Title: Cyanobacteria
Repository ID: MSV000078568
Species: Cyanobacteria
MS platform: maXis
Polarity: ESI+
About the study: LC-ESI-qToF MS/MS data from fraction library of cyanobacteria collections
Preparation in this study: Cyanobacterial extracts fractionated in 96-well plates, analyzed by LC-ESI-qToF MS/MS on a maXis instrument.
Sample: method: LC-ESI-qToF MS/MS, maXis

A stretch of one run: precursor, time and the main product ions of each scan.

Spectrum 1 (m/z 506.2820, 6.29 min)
large (above 50% of base peak)	136.076 / 307.233 / 311.856 / 460.217 / 504.248

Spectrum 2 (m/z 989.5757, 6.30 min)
large (above 50% of base peak)	506.263
medium (15-50%)	507.270 / 508.262
small (below 15%)	135.003 / 203.061 / 226.949 / 233.054 / 246.862 / 307.224 / 400.855 / 427.478 / 460.216 / 480.222 / 505.381 / 505.534 / 506.411 / 507.104 / 509.061 / 509.264 / 509.730 / 509.847 / 516.971 / 569.114 / 724.192 / 745.765 / 867.832 / 876.523 / 920.800

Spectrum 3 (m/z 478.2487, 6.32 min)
large (above 50% of base peak)	148.078 / 155.027 / 187.040 / 220.931 / 282.923 / 316.226 / 317.228 / 343.927 / 349.793 / 377.269 / 381.012 / 384.231 / 388.145 / 404.181 / 410.184 / 415.055 / 432.823 / 435.863 / 444.278 / 476.216
medium (15-50%)	321.167

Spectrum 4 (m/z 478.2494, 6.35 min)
large (above 50% of base peak)	149.021 / 149.926 / 168.006 / 207.171 / 226.952 / 278.945 / 288.869 / 294.944 / 316.924 / 319.882 / 325.242 / 328.134 / 341.971 / 343.939 / 391.726 / 415.197 / 436.022 / 438.273 / 446.799 / 456.202 / 470.803 / 475.469
medium (15-50%)	476.217

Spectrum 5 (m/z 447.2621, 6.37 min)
large (above 50% of base peak)	206.076 / 212.968 / 226.964 / 282.904 / 320.907 / 351.710 / 352.864 / 363.150 / 365.402 / 383.164 / 389.162 / 399.841 / 403.182 / 414.861 / 419.174 / 427.315 / 442.209

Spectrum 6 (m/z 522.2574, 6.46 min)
large (above 50% of base peak)	520.244
small (below 15%)	123.008 / 164.072 / 194.078 / 207.180 / 261.190 / 337.851 / 350.837 / 383.148 / 385.182 / 391.367 / 417.329 / 419.180 / 424.178 / 428.859 / 432.263 / 434.266 / 453.169 / 453.902 / 460.272 / 487.265 / 493.297 / 498.468 / 499.312 / 502.515 / 507.501 / 520.334 / 520.368

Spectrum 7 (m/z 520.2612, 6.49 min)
large (above 50% of base peak)	118.068 / 182.086 / 207.063 / 240.125 / 252.067 / 307.072 / 316.230 / 342.210 / 344.722 / 349.199 / 384.856 / 385.176 / 388.103 / 443.533 / 454.922 / 455.023 / 459.209 / 476.263 / 480.852 / 483.023 / 488.479 / 495.217 / 500.505 / 517.375 / 518.222 / 518.299 / 518.349
medium (15-50%)	164.075

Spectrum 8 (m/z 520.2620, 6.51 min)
large (above 50% of base peak)	517.374

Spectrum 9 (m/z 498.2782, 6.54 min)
large (above 50% of base peak)	466.232
medium (15-50%)	165.055 / 467.234 / 468.231 / 469.231
small (below 15%)	119.051 / 133.080 / 135.119 / 147.043 / 148.051 / 150.092 / 154.041 / 155.025 / 157.023 / 164.071 / 172.048 / 182.042 / 184.031 / 201.028 / 225.023 / 260.075 / 303.206 / 343.673 / 418.260 / 429.518 / 457.164 / 495.582 / 496.208

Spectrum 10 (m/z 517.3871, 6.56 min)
large (above 50% of base peak)	65.998 / 135.050 / 226.886 / 226.954 / 243.941 / 263.029 / 280.918 / 297.200 / 324.915 / 348.407 / 368.161 / 377.238 / 404.954 / 410.882 / 432.215 / 449.200 / 462.129 / 464.215 / 474.154 / 476.197

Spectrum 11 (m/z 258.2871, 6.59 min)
large (above 50% of base peak)	141.124 / 152.120 / 164.983 / 177.109 / 178.891 / 186.921 / 188.975 / 191.054 / 195.914 / 197.975 / 199.974 / 208.982 / 215.984 / 218.018 / 219.098 / 228.081 / 250.099 / 256.197 / 256.264
medium (15-50%)	140.914 / 189.161 / 190.169 / 239.111 / 241.149

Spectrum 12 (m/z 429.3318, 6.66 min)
large (above 50% of base peak)	214.921 / 226.951 / 240.140 / 292.091 / 315.224 / 350.908 / 361.196 / 365.265 / 374.207 / 385.184 / 393.473 / 395.112 / 397.231 / 407.714
medium (15-50%)	158.963 / 249.015 / 316.239 / 349.274 / 381.145 / 386.177 / 427.222 / 427.270

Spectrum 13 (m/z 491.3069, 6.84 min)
large (above 50% of base peak)	149.004 / 153.057 / 158.989 / 195.016 / 198.082 / 204.027 / 215.914 / 220.934 / 241.103 / 261.219 / 288.918 / 365.144 / 396.253 / 424.667 / 434.114 / 447.146 / 448.013 / 453.179 / 460.208 / 470.178 / 482.154 / 486.156 / 488.357 / 489.360
medium (15-50%)	489.324

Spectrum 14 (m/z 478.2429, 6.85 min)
large (above 50% of base peak)	156.074 / 179.074 / 188.068 / 199.111 / 226.955 / 269.184 / 288.909 / 316.276 / 337.166 / 384.302 / 392.798 / 395.928 / 398.220 / 408.865 / 411.129 / 413.161 / 414.254 / 415.189 / 421.895 / 444.113 / 459.120 / 463.814 / 474.176 / 475.311 / 475.794
medium (15-50%)	262.933 / 379.004 / 393.134

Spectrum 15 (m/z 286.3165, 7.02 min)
large (above 50% of base peak)	284.331
medium (15-50%)	245.080 / 268.300 / 284.295
small (below 15%)	83.974 / 102.032 / 156.945 / 173.193 / 174.100 / 175.036 / 208.157 / 217.898 / 220.937 / 267.167 / 269.119 / 269.305

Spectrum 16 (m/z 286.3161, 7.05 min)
large (above 50% of base peak)	284.333
medium (15-50%)	99.134 / 116.108 / 119.084 / 120.081 / 158.119 / 185.834 / 190.049 / 193.192 / 216.016 / 225.184 / 231.892 / 243.942 / 247.175 / 260.140 / 268.302 / 269.243 / 283.744 / 284.296
small (below 15%)	149.923 / 192.178 / 220.937 / 221.950 / 234.929 / 245.928 / 268.154

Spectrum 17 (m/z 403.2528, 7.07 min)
large (above 50% of base peak)	251.233 / 255.904 / 278.181 / 320.273 / 397.910 / 400.383
medium (15-50%)	363.188

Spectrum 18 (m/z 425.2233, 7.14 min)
large (above 50% of base peak)	214.012 / 220.934 / 288.919
medium (15-50%)	128.950 / 140.140 / 154.042 / 156.099 / 157.063 / 238.045 / 270.322 / 277.170 / 281.136 / 285.188 / 290.917 / 302.176 / 310.941 / 321.165 / 323.104 / 325.222 / 334.211 / 352.181 / 352.211 / 358.140 / 365.902 / 377.232 / 380.890 / 393.142 / 394.173

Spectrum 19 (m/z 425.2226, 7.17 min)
large (above 50% of base peak)	172.116 / 288.916 / 328.892 / 423.440
medium (15-50%)	147.043 / 218.913 / 245.056 / 258.947 / 259.761 / 289.926 / 329.224 / 346.024 / 346.895 / 357.139 / 358.995 / 360.226 / 371.143 / 380.913 / 385.174 / 392.204 / 394.212 / 397.213 / 407.338 / 422.219 / 422.247 / 422.350 / 423.224

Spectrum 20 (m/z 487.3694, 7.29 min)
large (above 50% of base peak)	350.891
medium (15-50%)	194.045 / 216.923 / 220.929 / 226.952 / 288.923 / 293.220 / 300.911 / 340.880 / 362.920 / 371.162 / 398.003 / 401.166 / 410.884 / 418.877 / 419.871 / 430.858 / 440.786 / 442.194 / 447.149 / 463.142 / 465.162 / 466.902 / 469.192 / 485.115 / 485.295 / 485.329 / 485.795

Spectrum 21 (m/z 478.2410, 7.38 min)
large (above 50% of base peak)	97.071 / 216.933 / 221.172 / 236.133 / 262.183 / 266.901 / 277.983 / 324.684 / 335.899 / 340.866 / 368.996 / 386.906 / 387.772 / 400.879 / 449.267 / 453.240 / 475.318 / 476.219 / 476.342
medium (15-50%)	307.974 / 345.951 / 351.846 / 366.291 / 393.889 / 407.785 / 408.850 / 420.863 / 465.373

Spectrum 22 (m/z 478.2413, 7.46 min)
large (above 50% of base peak)	362.020 / 364.196 / 388.302 / 476.340
medium (15-50%)	239.143 / 338.018 / 363.187 / 366.200 / 367.183 / 376.299 / 379.913 / 392.324 / 415.152 / 418.805 / 421.281 / 432.389 / 438.818 / 459.656 / 463.812 / 476.191 / 476.309 / 476.506

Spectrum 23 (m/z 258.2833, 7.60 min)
large (above 50% of base peak)	256.264
medium (15-50%)	155.176 / 207.172
small (below 15%)	107.082 / 109.099 / 113.061 / 155.109 / 187.992 / 189.164 / 194.164 / 196.171 / 207.020 / 219.025 / 221.755 / 224.206 / 232.924 / 238.054 / 238.107 / 243.905 / 250.897 / 252.947 / 256.310

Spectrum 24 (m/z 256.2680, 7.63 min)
large (above 50% of base peak)	84.899 / 102.086 / 103.078 / 107.084 / 147.120 / 153.066 / 155.064 / 159.089 / 161.132 / 163.146 / 167.210 / 169.826 / 178.987 / 180.968 / 184.975 / 186.994 / 191.853 / 197.021 / 203.845 / 215.038 / 217.133 / 224.120 / 227.136 / 232.932 / 233.903 / 235.095 / 235.983 / 237.192

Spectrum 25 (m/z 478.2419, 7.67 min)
large (above 50% of base peak)	120.005 / 220.172 / 226.950 / 232.147 / 238.008 / 310.879 / 341.141 / 373.985 / 405.165 / 422.420 / 429.137 / 430.181 / 437.234 / 450.511 / 453.163 / 476.276 / 476.335

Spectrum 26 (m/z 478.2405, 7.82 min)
large (above 50% of base peak)	310.910 / 321.130 / 351.118 / 358.419 / 379.102 / 384.866 / 404.156 / 412.087 / 412.294 / 415.175 / 419.068 / 432.193 / 433.245 / 441.292 / 448.815 / 459.898 / 475.211 / 475.276 / 475.320 / 476.311
medium (15-50%)	420.224

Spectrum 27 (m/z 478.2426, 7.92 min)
large (above 50% of base peak)	135.054 / 154.089 / 162.978 / 203.008 / 226.141 / 263.127 / 277.183 / 282.854 / 283.175 / 284.063 / 288.156 / 288.920 / 327.933 / 337.179 / 345.932 / 346.872 / 350.902 / 386.820 / 408.846 / 409.115 / 416.230 / 434.127 / 439.283 / 439.454 / 445.784 / 446.966 / 475.291 / 475.363

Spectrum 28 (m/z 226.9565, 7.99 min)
large (above 50% of base peak)	145.930 / 145.952 / 186.958
medium (15-50%)	97.992 / 113.966 / 126.956 / 142.931 / 142.984 / 143.956 / 143.999 / 158.964 / 162.004 / 163.940 / 181.946 / 184.107 / 186.119 / 190.134 / 194.122 / 203.132 / 204.966 / 210.216 / 216.166 / 221.147 / 224.158

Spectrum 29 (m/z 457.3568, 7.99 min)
large (above 50% of base peak)	457.351
small (below 15%)	108.093 / 158.966 / 185.053 / 295.194 / 318.876 / 392.952 / 409.163 / 417.212 / 422.292 / 424.229 / 426.219 / 455.211

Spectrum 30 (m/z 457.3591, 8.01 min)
large (above 50% of base peak)	424.223 / 426.218 / 455.318
medium (15-50%)	118.063 / 128.952 / 144.123 / 147.045 / 214.912 / 215.040 / 218.060 / 220.047 / 237.798 / 249.172 / 304.257 / 306.737 / 343.879 / 371.237 / 375.849 / 378.341 / 394.136 / 401.155 / 411.286 / 414.922 / 416.240 / 422.062 / 427.217 / 437.130 / 439.303

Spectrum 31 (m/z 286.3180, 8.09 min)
large (above 50% of base peak)	220.931 / 268.308
medium (15-50%)	96.090 / 141.163 / 180.878 / 187.112 / 197.068 / 209.882 / 220.885 / 222.809 / 243.222 / 250.038 / 259.201 / 260.780 / 269.294 / 284.337

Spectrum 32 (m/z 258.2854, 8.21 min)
large (above 50% of base peak)	256.261 / 256.297
medium (15-50%)	86.890 / 120.006 / 123.114 / 127.076 / 131.963 / 135.115 / 164.150 / 170.027 / 180.979 / 188.023 / 188.987 / 193.121 / 194.112 / 211.216 / 216.044 / 225.185 / 236.874 / 248.132 / 256.199

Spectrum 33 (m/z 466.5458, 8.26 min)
large (above 50% of base peak)	156.952 / 215.056 / 226.950 / 239.054 / 243.284 / 262.928 / 264.921 / 280.870 / 288.911 / 329.850 / 353.279 / 362.926 / 395.830 / 398.996 / 416.437 / 420.234 / 422.972 / 434.264 / 442.194 / 448.305 / 463.284 / 463.785 / 464.514

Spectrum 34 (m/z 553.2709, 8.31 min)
large (above 50% of base peak)	120.095 / 172.049 / 217.125 / 220.937 / 226.953 / 233.910 / 288.924 / 308.900 / 350.898 / 351.350 / 508.840 / 527.941 / 550.461 / 551.283
medium (15-50%)	100.080 / 348.981 / 452.193 / 454.341 / 486.848 / 490.823 / 495.011 / 499.346 / 511.186 / 512.541 / 516.898 / 518.342 / 550.377 / 551.325

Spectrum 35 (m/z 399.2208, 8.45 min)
large (above 50% of base peak)	158.967 / 171.020 / 182.923 / 242.937 / 243.945 / 262.924 / 263.131 / 288.120 / 303.895 / 305.987 / 340.374 / 357.154 / 357.204 / 357.238 / 358.160 / 386.194 / 394.794 / 397.293 / 397.356
medium (15-50%)	274.943 / 324.043 / 331.269

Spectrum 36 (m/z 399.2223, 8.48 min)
large (above 50% of base peak)	107.900 / 137.077 / 156.143 / 157.139 / 194.121 / 213.033 / 236.137 / 243.069 / 262.912 / 288.124 / 288.918 / 307.862 / 309.863 / 331.848 / 347.174 / 357.139 / 372.890 / 379.312 / 380.168 / 380.813 / 397.475
medium (15-50%)	397.293

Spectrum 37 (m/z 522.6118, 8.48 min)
large (above 50% of base peak)	158.965 / 174.943 / 220.933 / 271.313 / 287.955 / 317.106 / 323.821 / 339.361 / 409.329 / 411.183 / 412.835 / 465.398 / 495.140 / 502.001 / 505.797 / 520.533 / 520.587

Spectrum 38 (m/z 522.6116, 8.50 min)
large (above 50% of base peak)	132.991 / 175.138 / 209.957 / 226.953 / 236.905 / 270.319 / 400.950 / 442.308 / 453.159 / 457.835 / 459.309 / 472.132 / 489.704 / 520.528 / 520.575
medium (15-50%)	326.904 / 342.856 / 358.148 / 388.837 / 400.790 / 447.770 / 520.337

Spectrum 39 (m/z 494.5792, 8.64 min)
large (above 50% of base peak)	242.282 / 288.917 / 492.552
medium (15-50%)	158.965 / 270.316 / 400.814 / 479.349 / 485.770 / 491.316 / 491.360

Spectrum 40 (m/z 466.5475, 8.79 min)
large (above 50% of base peak)	130.002 / 164.910 / 177.108 / 220.941 / 226.956 / 242.286 / 242.921 / 257.880 / 262.921 / 264.912 / 270.316 / 288.917 / 351.312 / 396.848 / 401.186 / 406.154 / 413.154 / 428.189 / 430.275 / 453.057 / 458.473 / 463.290

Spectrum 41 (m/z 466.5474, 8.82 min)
large (above 50% of base peak)	163.908 / 226.950 / 242.284 / 268.109 / 302.297 / 320.870 / 337.677 / 349.334 / 367.144 / 398.305 / 422.346 / 463.779
medium (15-50%)	155.110 / 215.033 / 240.138 / 243.943 / 244.291 / 271.135 / 274.101 / 353.265 / 361.160 / 367.689 / 400.221 / 415.386 / 416.449 / 418.099 / 430.779 / 452.346

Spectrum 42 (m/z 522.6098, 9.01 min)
large (above 50% of base peak)	270.320 / 485.312
medium (15-50%)	211.975 / 288.919 / 386.191 / 388.861 / 402.183 / 423.358 / 483.018 / 495.381 / 520.591

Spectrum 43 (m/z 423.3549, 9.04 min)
large (above 50% of base peak)	124.024 / 288.923
medium (15-50%)	123.062 / 142.068 / 240.907 / 295.201 / 301.993 / 307.339 / 309.849 / 310.879 / 331.214 / 341.202 / 357.170 / 410.457 / 421.222

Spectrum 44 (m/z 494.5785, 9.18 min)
large (above 50% of base peak)	158.961 / 220.931 / 226.951 / 270.320 / 271.322 / 283.153 / 343.992 / 385.239 / 392.472 / 406.660 / 424.902 / 452.803 / 463.284 / 467.792 / 468.998 / 491.335 / 491.564 / 492.310
medium (15-50%)	262.911 / 289.928 / 298.920 / 329.890 / 330.049 / 451.377 / 456.124 / 462.081 / 481.395 / 492.548

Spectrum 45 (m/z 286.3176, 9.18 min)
large (above 50% of base peak)	206.757 / 207.895 / 213.146 / 233.849 / 268.303 / 284.291 / 284.334

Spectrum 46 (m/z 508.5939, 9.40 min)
large (above 50% of base peak)	133.088 / 156.960 / 175.133 / 200.945 / 216.923 / 219.138 / 226.947 / 262.880 / 278.731 / 304.893 / 306.888 / 309.034 / 350.285 / 372.161 / 379.890 / 381.147 / 412.658 / 439.164 / 441.260 / 443.855 / 447.901 / 462.086 / 465.154 / 468.284 / 474.315 / 475.798 / 482.759 / 505.812

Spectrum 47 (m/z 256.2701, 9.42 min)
large (above 50% of base peak)	77.098 / 97.101 / 98.104 / 102.095 / 122.057 / 124.115 / 144.032 / 149.129 / 156.887 / 172.112 / 188.990 / 197.152 / 199.152 / 208.179 / 225.885 / 229.133 / 237.185 / 238.249 / 239.233 / 243.052

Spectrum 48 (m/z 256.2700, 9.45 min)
large (above 50% of base peak)	56.942 / 78.973 / 121.074 / 130.975 / 147.939 / 156.178 / 168.175 / 177.111 / 178.997 / 187.977 / 207.878 / 215.892 / 216.990 / 219.150 / 225.141 / 240.095 / 254.082

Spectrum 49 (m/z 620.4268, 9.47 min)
large (above 50% of base peak)	195.204 / 210.108 / 226.953 / 402.295 / 414.836 / 617.943 / 618.432
medium (15-50%)	149.061 / 158.963 / 194.909 / 212.201 / 226.145 / 232.128 / 301.089 / 320.685 / 322.899 / 352.893 / 393.195 / 397.238 / 472.903 / 479.316 / 489.728 / 499.157 / 591.283 / 602.919 / 609.395 / 609.921 / 618.913

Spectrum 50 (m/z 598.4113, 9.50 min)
large (above 50% of base peak)	226.953 / 294.941 / 430.919
medium (15-50%)	107.919 / 160.969 / 262.906 / 265.153 / 305.195 / 307.898 / 333.192 / 362.934 / 379.921 / 384.457 / 393.918 / 402.950 / 461.010 / 462.275 / 465.026 / 488.766 / 527.202 / 551.809 / 557.023 / 559.002 / 561.838 / 563.372 / 595.855 / 595.918 / 596.382

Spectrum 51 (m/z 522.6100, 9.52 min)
large (above 50% of base peak)	270.316 / 520.320
medium (15-50%)	123.115 / 184.892 / 185.893 / 218.927 / 226.949 / 288.929 / 295.156 / 321.863 / 387.245 / 388.854 / 399.272 / 410.306 / 413.261 / 422.909 / 429.857 / 437.195 / 445.065 / 456.216 / 478.342 / 498.896 / 498.940 / 511.333 / 518.653 / 519.977 / 520.249 / 520.574
